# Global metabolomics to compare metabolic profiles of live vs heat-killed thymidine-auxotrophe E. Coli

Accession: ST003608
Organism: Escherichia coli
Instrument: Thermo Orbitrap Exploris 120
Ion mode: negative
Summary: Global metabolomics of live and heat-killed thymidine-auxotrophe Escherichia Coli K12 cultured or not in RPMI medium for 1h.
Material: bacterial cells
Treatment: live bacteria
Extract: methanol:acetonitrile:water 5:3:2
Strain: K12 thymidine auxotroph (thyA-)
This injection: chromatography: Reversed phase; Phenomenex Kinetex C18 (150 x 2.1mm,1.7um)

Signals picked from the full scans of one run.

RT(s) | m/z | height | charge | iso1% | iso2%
131 | 314.078 | 3.9e5 | - | - | -
131 | 297.047 | 2.9e5 | - | - | -
131 | 330.292 | 1.8e5 | - | - | -
131 | 87.801 | 1.5e5 | - | - | -
131 | 591.337 | 1.5e5 | - | - | -
131 | 345.175 | 1.1e5 | - | - | -
131 | 579.412 | 3.4e5 | - | - | -
131 | 503.163 | 2.5e5 | - | - | -
131 | 390.295 | 2.3e5 | - | - | -
131 | 373.278 | 2.3e5 | - | - | -
131 | 287.079 | 2.0e5 | - | - | -
131 | 97.328 | 6.7e5 | - | - | -
131 | 93.824 | 3.8e5 | - | - | -
131 | 645.531 | 3.2e5 | - | - | -
131 | 384.176 | 2.1e5 | - | - | -
131 | 326.188 | 1.9e5 | - | - | -
131 | 385.154 | 1.8e5 | - | - | -
131 | 429.162 | 1.6e5 | - | - | -
131 | 138.890 | 1.9e5 | - | - | -
131 | 393.302 | 1.3e5 | - | - | -
132 | 408.269 | 6.3e5 | - | - | -
132 | 481.115 | 4.7e5 | - | - | -
132 | 93.021 | 2.7e5 | - | - | -
132 | 667.313 | 1.9e5 | - | - | -
132 | 481.302 | 4.1e5 | - | - | -
132 | 654.360 | 3.7e5 | - | - | -
132 | 690.579 | 2.9e5 | - | - | -
132 | 366.164 | 5.9e5 | - | - | -
132 | 471.264 | 5.2e5 | - | - | -
132 | 256.236 | 5.0e5 | - | - | -
132 | 387.294 | 3.5e5 | - | - | -
132 | 605.479 | 3.4e5 | 1 | 37 | -
132 | 241.217 | 3.2e5 | - | - | -
132 | 389.335 | 3.1e5 | - | - | -
132 | 663.488 | 3.1e5 | - | - | -
132 | 561.437 | 2.3e5 | - | - | -
132 | 253.217 | 2.1e5 | - | - | -
132 | 412.237 | 2.0e5 | - | - | -
132 | 380.247 | 1.7e5 | - | - | -
132 | 87.801 | 1.5e5 | - | - | -
